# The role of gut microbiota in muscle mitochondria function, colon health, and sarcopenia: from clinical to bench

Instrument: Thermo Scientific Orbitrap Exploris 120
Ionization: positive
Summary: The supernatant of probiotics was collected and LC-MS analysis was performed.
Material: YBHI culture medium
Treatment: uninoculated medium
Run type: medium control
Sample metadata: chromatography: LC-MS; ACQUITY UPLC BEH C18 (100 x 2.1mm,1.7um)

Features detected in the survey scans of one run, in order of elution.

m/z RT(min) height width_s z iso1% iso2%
200.6 4.62 3.0e5 13 - - -
436.6 4.62 2.9e5 4 - - -
816.8 4.62 2.8e5 7 - - -
444.3 4.62 2.6e5 3 - - -
679.3 4.62 2.3e5 3 - - -
542.3 4.63 9.7e5 5 1 23 -
909.4 4.63 6.0e5 3 1 50 -
600.3 4.63 6.0e5 4 1 53 -
253.6 4.63 5.7e5 5 - - -
229.6 4.63 4.6e5 3 - - -
222.6 4.63 3.2e5 3 - - -
423.2 4.63 2.8e5 3 - - -
503.3 4.63 2.5e5 5 - - -
447.8 4.63 2.4e5 4 - - -
623.2 4.64 2.7e6 3 1 24 -
396.2 4.64 2.1e6 3 1 9 15
817.4 4.64 1.5e6 3 1 38 -
817.9 4.64 1.1e6 3 - - -
396.7 4.64 8.1e5 3 - - -
1010.4 4.64 7.5e5 3 1 33 -
447.3 4.64 5.2e5 4 - - -
750.3 4.64 4.2e5 3 - - -
507.3 4.65 1.1e6 4 - - -
1009.9 4.65 6.9e5 3 1 83 -
333.2 4.65 6.3e5 4 - - -
795.4 4.65 3.7e5 4 1 51 -
477.3 4.65 3.4e5 3 - - -
419.2 4.65 3.3e5 4 - - -
418.7 4.65 3.3e5 3 - - -
628.3 4.65 3.1e5 4 - - -
427.2 4.65 2.6e5 3 - - -
755.3 4.65 2.4e5 3 1 34 -
336.7 4.65 2.3e5 5 - - -
378.7 4.65 2.2e5 5 - - -
751.3 4.66 1.3e6 3 1 33 -
1019.4 4.66 1.2e6 3 1 19 -
1018.9 4.66 1.1e6 3 1 67 -
655.6 4.66 7.9e5 3 - - -
556.2 4.66 7.3e5 3 1 26 -
521.2 4.66 7.1e5 3 - - -
507.8 4.66 6.0e5 4 - - -
430.2 4.66 5.7e5 3 - - -
627.8 4.66 4.8e5 3 1 23 -
215.6 4.66 4.7e5 3 - - -
991.4 4.66 4.4e5 2 - - -
418.9 4.66 4.0e5 3 - - -
873.7 4.66 3.4e5 3 - - -
557.8 4.66 3.3e5 4 - - -
457.2 4.66 3.1e5 3 - - -
416.2 4.66 2.5e5 5 - - -
394.1 4.66 2.5e5 5 - - -
596.3 4.66 2.3e5 3 - - -
706.2 4.67 2.9e6 3 - - -
338.2 4.67 1.8e6 3 1 7 -
655.3 4.67 9.6e5 3 1 15 -
845.8 4.67 9.5e5 3 1 31 -
515.1 4.67 7.7e5 3 1 22 -
786.3 4.67 5.7e5 3 1 34 -
655.1 4.67 5.5e5 3 1 26 -
338.7 4.67 4.3e5 3 - - -
873.4 4.67 4.2e5 3 - - -
655.8 4.67 4.0e5 3 - - -
873.1 4.67 3.8e5 3 - - -
323.2 4.67 2.8e5 3 - - -
991.9 4.67 2.8e5 3 1 30 -
927.4 4.67 2.5e5 3 - - -
552.8 4.67 2.5e5 3 - - -
471.2 4.68 2.5e6 3 1 19 -
939.9 4.68 7.6e5 3 1 47 -
846.3 4.68 7.2e5 3 1 18 -
940.4 4.68 7.0e5 3 - - -
402.2 4.68 6.8e5 3 - - -
334.7 4.68 6.5e5 3 - - -
409.0 4.68 6.2e5 3 1 17 -
572.3 4.68 6.1e5 4 - - -
1049.9 4.68 5.4e5 3 1 80 -
1050.4 4.68 5.0e5 3 1 34 -
586.3 4.68 3.8e5 5 - - -
1058.9 4.69 1.2e6 5 1 65 -
1059.4 4.69 1.2e6 3 1 28 -
387.7 4.69 8.0e5 3 - - -
528.2 4.69 7.4e5 3 1 24 -
582.2 4.69 3.7e5 3 - - -
388.2 4.69 3.1e5 3 - - -
366.2 4.69 3.0e5 3 - - -
986.8 4.69 3.0e5 3 1 37 -
351.7 4.69 2.8e5 3 - - -
924.4 4.69 2.8e5 3 1 55 -
924.9 4.69 2.8e5 3 1 24 -
304.6 4.69 2.2e5 4 - - -
707.2 4.70 8.7e5 5 1 27 -
475.8 4.70 7.0e5 3 - - -
627.3 4.70 6.3e5 3 - - -
558.3 4.70 5.7e5 3 1 19 -
476.3 4.70 3.6e5 3 - - -
570.8 4.70 2.2e5 3 1 45 -
517.3 4.72 1.9e6 3 1 23 -
259.2 4.72 1.2e6 3 - - -
803.0 4.72 4.9e5 3 - - -
967.9 4.72 4.6e5 3 - - -
1031.9 4.72 4.3e5 3 1 26 -
1098.9 4.72 4.2e5 3 1 50 -
1031.4 4.72 4.0e5 3 1 76 -
1099.4 4.72 3.9e5 3 - - -
802.7 4.72 3.6e5 3 1 38 -
711.7 4.72 3.4e5 3 - - -
711.3 4.72 3.3e5 3 - - -
259.7 4.72 3.3e5 3 - - -
599.3 4.72 2.4e5 4 - - -
496.3 4.72 2.3e5 5 - - -
968.4 4.72 2.3e5 3 - - -
694.3 4.73 6.7e5 3 1 22 -
803.4 4.73 3.4e5 3 - - -
555.7 4.73 3.3e5 3 - - -
555.9 4.73 3.2e5 3 - - -
694.8 4.73 2.7e5 3 - - -
597.3 4.74 5.3e5 5 - - -
694.6 4.74 3.6e5 4 - - -
694.1 4.74 3.4e5 3 1 44 -
291.2 4.74 2.9e5 4 - - -
555.5 4.74 2.9e5 3 - - -
133.1 4.75 2.9e6 6 1 5 -
714.6 4.75 8.8e5 3 - - -
714.8 4.75 7.9e5 3 - - -
714.3 4.75 7.5e5 3 1 66 -
115.1 4.75 6.7e5 9 - - -
250.2 4.75 5.5e5 4 - - -
340.2 4.75 4.1e5 3 - - -
375.2 4.75 2.5e5 3 - - -
437.2 4.75 2.4e5 3 - - -
229.6 4.75 2.4e5 3 - - -
443.2 4.76 2.5e6 4 - - -
600.3 4.76 6.5e5 3 - - -
718.6 4.76 6.0e5 3 1 39 -
278.2 4.76 5.8e5 4 - - -
600.0 4.76 5.4e5 2 - - -
718.4 4.76 4.4e5 3 1 53 -
600.5 4.76 4.0e5 2 - - -
116.1 4.77 3.3e6 5 - - -
279.2 4.77 1.4e6 3 - - -
497.9 4.77 1.4e6 3 - - -
216.6 4.77 1.2e6 3 - - -
264.2 4.77 9.1e5 10 - - -
498.3 4.77 9.0e5 3 - - -
289.1 4.77 8.9e5 5 - - -
540.3 4.77 5.6e5 3 - - -
473.2 4.77 3.1e5 3 - - -
228.1 4.77 2.9e5 4 - - -
265.2 4.78 6.9e5 5 - - -
432.3 4.78 3.6e5 4 - - -
319.1 4.80 2.7e6 4 - - -
238.2 4.80 1.8e6 7 - - -
268.2 4.80 9.0e5 7 - - -
251.1 4.80 8.9e5 3 - - -
308.2 4.80 6.0e5 3 - - -
194.1 4.80 5.6e5 8 - - -
278.7 4.80 3.7e5 4 - - -
501.3 4.80 2.5e5 3 - - -
697.5 4.81 1.1e6 3 1 35 -
224.1 4.81 9.2e5 6 - - -
292.2 4.81 8.8e5 7 - - -
371.2 4.81 7.1e5 6 - - -
72.1 4.81 6.4e5 26 - - -
372.2 4.81 3.8e5 11 - - -
254.1 4.81 3.4e5 5 - - -
523.3 4.82 2.4e6 4 1 23 -
157.1 4.82 2.3e6 9 - - -
197.1 4.82 1.6e6 6 - - -
266.7 4.82 1.2e6 5 - - -
532.3 4.82 7.0e5 5 - - -
112.1 4.82 6.2e5 8 - - -
795.4 4.82 6.2e5 5 1 44 -
171.1 4.82 3.3e5 5 - - -
117.1 4.82 2.4e5 5 - - -
621.3 4.83 7.0e5 5 - - -
298.2 4.83 5.9e5 5 - - -
219.1 4.83 5.3e5 7 - - -
272.2 4.83 5.0e5 8 - - -
126.1 4.83 4.8e5 7 - - -
173.1 4.83 4.2e5 5 - - -
969.5 4.83 3.4e5 3 - - -
487.8 4.84 7.7e5 4 - - -
239.1 4.84 5.0e5 8 - - -
271.2 4.84 4.9e5 4 - - -
218.2 4.84 4.4e5 17 - - -
177.1 4.85 2.2e6 7 - - -
252.1 4.86 2.7e6 6 1 16 -
328.2 4.86 6.1e5 4 - - -
70.1 4.86 4.6e5 8 - - -
243.2 4.86 4.1e5 9 - - -
576.3 4.86 2.8e5 9 - - -
400.3 4.86 2.4e5 13 - - -
169.1 4.88 1.0e6 6 - - -
174.1 4.88 1.0e6 5 - - -
101.1 4.88 6.3e5 3 - - -
515.4 4.88 2.9e5 4 - - -
358.2 4.89 8.5e5 3 - - -
418.2 4.89 5.5e5 4 - - -
484.8 4.89 4.7e5 11 - - -
344.2 4.89 3.9e5 5 - - -
